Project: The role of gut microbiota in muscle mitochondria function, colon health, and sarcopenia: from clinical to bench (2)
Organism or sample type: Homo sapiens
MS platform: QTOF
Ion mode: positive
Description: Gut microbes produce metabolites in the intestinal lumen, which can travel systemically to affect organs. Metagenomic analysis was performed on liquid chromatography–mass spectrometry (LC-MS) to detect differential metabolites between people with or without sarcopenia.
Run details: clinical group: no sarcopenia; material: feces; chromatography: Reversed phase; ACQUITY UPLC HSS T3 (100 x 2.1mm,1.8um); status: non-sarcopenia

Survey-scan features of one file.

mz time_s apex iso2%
195.088 179 4.3e3 -
279.170 180 1.5e3 -
185.097 182 2.0e3 -
113.097 182 1.3e3 -
110.065 182 1.1e4 -
82.071 182 2.1e3 -
223.044 182 1.2e3 -
251.091 183 3.5e3 -
310.165 183 4.1e4 -
231.113 184 1.5e3 -
267.121 184 1.3e3 -
388.254 185 1.6e4 -
393.209 185 8.2e3 -
371.227 185 1.7e3 -
127.007 185 1.7e3 -
409.183 185 1.2e3 -
387.156 189 2.0e3 -
313.154 189 1.9e3 -
244.096 190 1.2e3 -
101.950 190 1.9e3 -
458.264 193 1.6e3 -
340.260 193 2.8e4 1
362.241 193 1.2e4 -
432.280 194 1.2e4 -
437.235 194 5.9e3 -
291.087 195 1.3e3 -
274.144 196 1.4e3 -
193.122 196 2.4e3 -
251.126 196 1.9e3 -
211.133 196 1.4e3 -
133.102 196 1.1e3 -
309.180 197 1.3e3 -
399.264 197 1.3e3 -
343.129 198 2.7e3 -
191.085 198 1.4e3 -
235.182 199 9.1e5 -
86.097 199 4.5e4 -
257.163 199 3.0e3 -
476.306 203 1.2e4 -
481.261 203 4.4e3 -
502.291 211 4.4e4 2
520.332 211 7.8e3 -
525.287 211 2.9e3 -
339.191 212 4.9e3 -
267.121 212 2.7e3 -
121.101 212 1.2e3 -
209.117 213 2.8e3 -
249.110 213 2.7e3 -
227.128 214 2.0e3 -
323.159 214 1.9e3 -
327.132 215 1.1e3 -
305.149 216 2.7e3 -
453.343 217 6.9e3 -
475.325 217 4.2e3 -
564.358 218 6.0e3 -
569.313 218 1.9e3 -
209.081 219 3.3e3 -
149.060 219 1.2e3 -
323.159 220 1.9e3 -
345.142 220 1.5e3 -
265.105 223 1.2e3 -
608.384 224 3.4e3 -
613.339 224 1.3e3 -
652.409 230 2.1e3 -
460.232 234 2.1e3 -
181.123 234 1.2e3 -
696.436 235 1.4e3 -
309.181 235 2.3e3 -
205.101 236 2.4e3 -
335.162 236 1.5e3 -
357.146 236 1.9e4 4
205.017 236 2.4e3 -
237.110 236 1.6e3 -
373.119 236 1.5e3 -
239.126 237 1.9e3 -
281.136 237 1.4e3 -
369.166 237 1.1e3 -
347.184 237 1.4e3 -
200.128 241 1.2e3 -
146.060 244 1.0e4 -
130.065 244 2.4e3 -
206.081 245 1.2e3 -
222.076 245 1.2e3 -
359.157 246 5.2e3 -
182.081 246 3.2e3 -
337.175 246 2.8e3 -
164.071 246 1.4e3 -
243.091 247 3.0e3 -
607.311 250 1.7e3 -
218.212 257 2.2e4 -
277.107 260 2.1e3 -
317.099 260 1.3e3 -
185.115 262 6.8e4 1
163.133 262 1.1e4 -
261.101 262 2.9e3 -
107.070 262 4.6e3 -
468.249 262 3.9e3 -
89.060 263 4.0e3 -
337.175 263 1.8e3 -
359.157 263 1.6e3 -
262.238 264 4.9e3 -
502.279 265 2.4e3 -
281.005 266 7.1e3 9
237.154 269 1.3e5 1
178.117 269 3.2e4 -
177.110 269 1.4e4 -
473.300 269 1.3e4 -
259.135 269 1.3e4 -
220.127 269 1.8e3 -
275.109 269 1.6e3 -
236.147 270 2.7e3 -
225.148 271 1.1e3 -
607.311 272 1.3e3 -
371.161 274 7.0e3 7
219.116 274 3.6e3 -
418.212 274 3.0e3 -
349.179 274 2.3e3 -
319.165 277 5.8e3 7
341.147 277 2.1e3 -
229.141 277 9.1e3 -
207.159 277 8.7e3 -
303.134 281 1.6e3 -
183.078 282 1.6e3 -
591.319 284 8.5e5 5
613.298 284 5.6e3 7
629.265 284 1.4e3 -
319.165 285 2.0e3 -
621.327 290 7.6e3 6
333.181 296 1.6e4 -
387.189 296 6.0e3 -
210.112 296 2.1e3 -
355.163 296 1.7e3 -
209.105 296 1.5e3 -
621.327 302 6.9e3 8
162.032 309 1.5e3 -
307.096 309 6.5e4 2
243.134 309 7.4e3 -
329.077 309 3.1e3 -
306.092 309 1.5e3 -
605.331 311 1.2e3 -
345.097 312 1.6e3 -
333.181 313 1.2e3 -
249.041 319 1.7e3 -
167.038 319 1.7e3 -
208.065 319 1.3e3 -
246.243 321 1.9e4 -
547.326 322 1.8e3 -
290.269 326 4.4e3 -
429.261 330 1.1e3 -
407.279 330 1.8e3 -
274.145 331 1.4e3 -
395.290 333 1.2e3 -
395.196 333 1.2e3 -
278.175 335 3.2e3 -
276.159 335 1.2e3 -
377.230 337 2.4e3 -
128.027 338 3.4e3 -
473.217 338 1.2e3 -
457.222 339 2.0e3 -
256.964 340 1.6e3 -
379.296 342 1.6e4 -
383.327 344 1.6e3 -
204.099 345 1.2e3 -
839.562 345 8.2e3 9
817.580 345 3.1e3 -
355.262 345 2.3e3 -
373.274 346 9.4e3 -
435.260 346 1.7e3 -
457.241 346 1.2e3 -
226.181 348 6.1e3 -
266.173 348 4.3e3 -
244.191 348 3.3e3 -
407.279 349 2.5e3 -
429.260 350 1.8e3 -
353.229 352 1.1e3 -
331.165 355 1.4e3 -
363.191 363 2.3e3 -
461.253 365 1.4e4 3
943.478 365 3.8e3 -
885.476 365 1.8e3 -
483.237 365 1.2e3 -
443.243 365 2.9e3 -
416.352 368 2.3e3 -
363.191 369 1.8e3 -
333.181 369 5.4e3 -
300.159 370 1.3e3 -
295.226 371 1.2e3 -
301.155 372 2.5e3 -
517.242 373 1.6e3 -
303.111 373 1.7e3 -
227.126 374 1.2e5 1
87.044 374 5.6e4 -
205.143 374 1.5e4 -
243.099 374 2.0e3 -
222.170 374 1.2e3 -
323.183 376 2.8e3 -
250.112 376 1.4e3 -
274.275 378 2.3e5 1
424.305 379 1.2e3 -
813.549 381 3.0e3 -
